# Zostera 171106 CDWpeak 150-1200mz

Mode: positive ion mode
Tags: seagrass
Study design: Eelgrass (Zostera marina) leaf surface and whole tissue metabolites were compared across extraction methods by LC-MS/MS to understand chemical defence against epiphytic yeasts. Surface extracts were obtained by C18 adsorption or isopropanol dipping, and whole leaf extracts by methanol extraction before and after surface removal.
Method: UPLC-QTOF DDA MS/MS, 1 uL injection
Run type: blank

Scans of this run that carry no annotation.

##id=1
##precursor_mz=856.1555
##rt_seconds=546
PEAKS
282.048 : 90, 359.066 : 83, 571.582 : 94, 854.339 : 100

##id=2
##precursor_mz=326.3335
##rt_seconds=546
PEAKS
215.889 : 9, 243.884 : 100, 244.884 : 17, 245.881 : 34
246.881 : 8, 247.885 : 5

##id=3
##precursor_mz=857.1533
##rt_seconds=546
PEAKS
227.171 : 48, 240.232 : 79, 268.993 : 52, 271.005 : 79
296.294 : 97, 311.299 : 65, 358.084 : 68, 365.907 : 58
412.276 : 76, 425.338 : 77, 445.010 : 94, 480.134 : 58
489.402 : 50, 501.421 : 79, 546.091 : 48, 558.034 : 48
603.543 : 100, 641.633 : 58, 701.584 : 58, 712.663 : 69
719.161 : 60, 827.114 : 79, 839.684 : 89, 855.403 : 53

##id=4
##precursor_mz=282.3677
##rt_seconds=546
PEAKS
151.150 : 4, 153.125 : 3, 156.136 : 3, 163.149 : 13
165.162 : 3, 170.156 : 3, 177.164 : 8, 191.181 : 7
198.184 : 4, 205.197 : 3, 209.187 : 3, 212.204 : 5
226.220 : 3, 243.887 : 4, 247.242 : 100, 248.247 : 15
265.253 : 91, 266.257 : 16

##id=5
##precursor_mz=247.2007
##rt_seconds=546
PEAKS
157.105 : 12, 163.150 : 13, 177.168 : 9, 179.181 : 9
189.997 : 11, 191.187 : 13, 192.988 : 20, 206.201 : 24
207.010 : 9, 207.033 : 100, 208.030 : 86, 209.007 : 34
209.026 : 14, 220.063 : 12, 231.219 : 23, 232.073 : 13

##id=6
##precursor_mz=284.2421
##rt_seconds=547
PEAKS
150.135 : 12, 156.146 : 12, 215.890 : 34, 243.883 : 63
244.018 : 11, 245.872 : 13, 248.248 : 100, 248.262 : 16
263.862 : 10, 266.258 : 84

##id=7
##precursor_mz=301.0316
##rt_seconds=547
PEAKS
181.158 : 52, 185.114 : 62, 187.015 : 45, 217.090 : 39
221.163 : 39, 222.047 : 35, 255.161 : 65, 259.277 : 53
260.178 : 100, 260.288 : 43, 262.029 : 88, 262.074 : 58
262.220 : 56, 262.248 : 57, 264.182 : 36

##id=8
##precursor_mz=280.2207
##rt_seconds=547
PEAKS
151.145 : 4, 153.130 : 6, 153.160 : 2, 156.135 : 4
163.146 : 8, 165.169 : 5, 169.161 : 2, 170.156 : 4
177.160 : 8, 181.160 : 5, 184.175 : 3, 191.182 : 8
195.179 : 4, 198.188 : 2, 201.048 : 9, 205.194 : 3
209.192 : 2, 212.205 : 6, 221.221 : 3, 223.244 : 4
226.215 : 2, 238.970 : 3, 238.979 : 5, 239.096 : 4
240.264 : 3, 240.977 : 7, 241.048 : 3, 245.230 : 5
247.242 : 100, 248.243 : 16, 263.234 : 5, 265.253 : 78
266.258 : 23

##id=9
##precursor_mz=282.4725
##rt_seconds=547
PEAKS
151.147 : 4, 153.126 : 9, 156.139 : 4, 163.148 : 14
165.165 : 5, 167.139 : 3, 177.164 : 7, 184.170 : 3
191.183 : 10, 195.172 : 3, 198.187 : 6, 202.855 : 3
209.189 : 3, 209.199 : 4, 215.889 : 5, 215.897 : 4
240.235 : 7, 240.976 : 5, 243.886 : 25, 244.885 : 4
247.243 : 100, 248.242 : 16, 248.254 : 7, 265.252 : 95
266.253 : 8, 267.260 : 3

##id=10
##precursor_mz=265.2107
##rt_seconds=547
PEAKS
157.102 : 82, 169.170 : 37, 185.011 : 30, 194.006 : 78
194.016 : 31, 204.108 : 27, 207.123 : 25, 219.191 : 26
223.015 : 41, 223.064 : 78, 223.961 : 30, 226.215 : 36
228.232 : 100, 239.101 : 22, 247.241 : 50, 260.189 : 24

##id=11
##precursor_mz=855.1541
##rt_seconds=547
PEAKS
223.062 : 68, 344.027 : 56, 355.072 : 56, 357.072 : 100
358.072 : 58, 431.098 : 67

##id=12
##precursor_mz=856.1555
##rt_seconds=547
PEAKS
269.194 : 76, 311.687 : 71, 357.075 : 86, 391.116 : 80
451.334 : 97, 509.362 : 80, 522.512 : 71, 763.456 : 95
802.768 : 70, 804.554 : 79, 854.413 : 100

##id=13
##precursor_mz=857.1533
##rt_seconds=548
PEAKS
223.081 : 70, 268.901 : 73, 289.729 : 80, 294.863 : 95
394.240 : 88, 585.379 : 70, 643.398 : 100, 812.616 : 83
855.205 : 71, 855.412 : 83, 855.619 : 73

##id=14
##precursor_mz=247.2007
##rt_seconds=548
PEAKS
151.158 : 5, 153.004 : 5, 170.070 : 6, 178.023 : 6
185.120 : 7, 190.997 : 5, 191.174 : 5, 199.900 : 5
206.186 : 8, 207.034 : 100, 208.033 : 22, 209.012 : 7
209.022 : 7, 229.192 : 5, 231.217 : 7

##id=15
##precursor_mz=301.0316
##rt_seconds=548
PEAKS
159.080 : 29, 165.099 : 27, 205.051 : 29, 208.076 : 55
217.057 : 27, 217.106 : 33, 221.880 : 28, 239.198 : 26
242.197 : 33, 257.229 : 55, 259.102 : 100, 259.128 : 65
259.213 : 32, 261.150 : 31, 263.246 : 51, 264.181 : 29
273.088 : 31, 283.057 : 62, 285.226 : 37

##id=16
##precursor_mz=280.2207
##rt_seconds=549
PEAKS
150.133 : 3, 151.151 : 8, 163.145 : 12, 167.150 : 5
167.158 : 2, 170.152 : 6, 177.165 : 17, 179.184 : 2
181.158 : 6, 191.168 : 2, 191.181 : 13, 195.177 : 3
198.183 : 6, 201.039 : 2, 201.052 : 4, 209.189 : 2
212.205 : 9, 219.215 : 3, 223.240 : 3, 226.212 : 4
238.980 : 10, 240.973 : 7, 241.006 : 2, 242.060 : 3
242.258 : 3, 245.230 : 3, 247.243 : 75, 248.246 : 13
263.241 : 4, 265.254 : 100, 266.256 : 9

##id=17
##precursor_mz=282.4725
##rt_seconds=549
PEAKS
150.145 : 6, 151.146 : 3, 153.126 : 3, 163.146 : 11
165.156 : 3, 165.164 : 6, 170.150 : 4, 177.167 : 9
184.108 : 3, 184.172 : 4, 191.180 : 7, 198.186 : 4
199.188 : 3, 205.201 : 3, 209.190 : 4, 213.896 : 3
226.215 : 3, 226.223 : 3, 240.242 : 5, 240.976 : 6
242.252 : 4, 243.873 : 4, 243.884 : 7, 247.243 : 100
248.232 : 3, 248.250 : 15, 265.253 : 87, 266.259 : 18

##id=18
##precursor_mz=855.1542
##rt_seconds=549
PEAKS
269.001 : 84, 357.070 : 100, 697.624 : 63

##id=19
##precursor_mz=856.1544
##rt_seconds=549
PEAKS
855.208 : 100, 855.466 : 1, 855.630 : 1, 855.690 : 1
855.730 : 1, 856.208 : 96

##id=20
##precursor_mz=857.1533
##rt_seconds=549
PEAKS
425.320 : 56, 703.571 : 100, 855.378 : 56

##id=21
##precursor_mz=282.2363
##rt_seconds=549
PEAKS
151.149 : 3, 153.127 : 4, 156.138 : 4, 163.144 : 8
163.152 : 6, 165.167 : 3, 167.144 : 3, 170.151 : 4
177.161 : 3, 181.156 : 3, 184.171 : 3, 191.181 : 11
198.182 : 5, 215.896 : 2, 226.217 : 4, 240.235 : 3
240.978 : 6, 243.885 : 5, 247.242 : 100, 248.244 : 15
265.253 : 72, 266.253 : 14, 267.261 : 3

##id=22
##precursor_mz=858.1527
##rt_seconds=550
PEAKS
318.220 : 66, 495.340 : 61, 559.457 : 70, 645.474 : 74
856.190 : 62, 856.476 : 100

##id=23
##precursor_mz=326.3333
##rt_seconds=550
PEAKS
215.891 : 12, 243.883 : 100, 244.885 : 13, 245.882 : 48

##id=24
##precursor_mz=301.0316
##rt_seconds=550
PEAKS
153.100 : 39, 186.109 : 40, 189.161 : 60, 192.178 : 100
198.144 : 53, 212.228 : 64, 216.922 : 39, 219.994 : 46
230.991 : 37, 260.024 : 64, 260.198 : 40, 261.111 : 69
282.193 : 42, 282.273 : 46, 284.301 : 57

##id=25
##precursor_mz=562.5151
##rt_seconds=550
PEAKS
281.296 : 100, 282.280 : 13, 282.301 : 11, 283.287 : 7
419.283 : 4

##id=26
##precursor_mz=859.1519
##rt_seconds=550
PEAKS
224.071 : 50, 240.232 : 67, 253.166 : 61, 257.109 : 72
261.069 : 52, 263.187 : 50, 310.227 : 57, 331.278 : 81
337.141 : 61, 354.707 : 52, 363.935 : 50, 407.226 : 80
448.370 : 52, 452.154 : 89, 455.832 : 54, 477.406 : 61
499.770 : 50, 533.329 : 48, 537.241 : 50, 559.451 : 50
572.772 : 100, 578.000 : 72, 580.595 : 48, 621.969 : 48
643.553 : 67, 659.531 : 54, 699.539 : 52, 706.499 : 48
754.379 : 48, 767.393 : 61, 815.677 : 91, 844.055 : 50
852.621 : 50, 857.187 : 68, 857.212 : 72, 857.467 : 83

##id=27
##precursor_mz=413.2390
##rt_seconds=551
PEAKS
169.093 : 16, 172.113 : 16, 172.118 : 41, 220.115 : 15
275.211 : 15, 283.257 : 19, 295.264 : 17, 297.284 : 57
314.941 : 26, 339.241 : 19, 352.955 : 15, 371.096 : 17
371.152 : 44, 371.168 : 100, 372.174 : 18, 372.243 : 15
373.165 : 22, 373.208 : 32, 375.120 : 20, 378.415 : 17
396.419 : 64, 398.316 : 17

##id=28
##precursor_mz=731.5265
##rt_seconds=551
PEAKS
155.103 : 16, 181.080 : 13, 186.956 : 14, 197.076 : 18
201.159 : 15, 309.277 : 16, 359.085 : 14, 368.360 : 12
447.284 : 13, 448.325 : 14, 453.365 : 15, 473.334 : 12
475.154 : 11, 475.322 : 24, 475.342 : 100, 476.342 : 20
477.349 : 17, 491.332 : 12, 551.502 : 21, 559.483 : 14
573.476 : 13, 573.493 : 12, 576.481 : 30, 579.533 : 41
579.558 : 24, 587.512 : 13, 601.514 : 21, 602.389 : 34
602.518 : 24, 689.287 : 13, 692.640 : 14

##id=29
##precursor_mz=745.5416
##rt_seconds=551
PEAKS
181.079 : 18, 182.090 : 33, 195.098 : 48, 197.075 : 22
247.128 : 28, 261.228 : 19, 292.164 : 15, 307.224 : 17
377.232 : 14, 390.162 : 14, 401.217 : 37, 441.241 : 14
441.355 : 22, 446.182 : 14, 447.319 : 14, 453.358 : 15
461.334 : 17, 463.309 : 18, 476.314 : 16, 477.358 : 43
489.343 : 23, 489.366 : 100, 490.345 : 28, 491.360 : 15
503.380 : 40, 517.381 : 24, 537.490 : 17, 547.362 : 16
559.480 : 17, 565.534 : 27, 566.514 : 22, 573.503 : 23
574.498 : 32, 665.359 : 18, 738.637 : 22

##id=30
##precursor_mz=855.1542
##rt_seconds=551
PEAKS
283.048 : 44, 343.013 : 57, 357.074 : 100
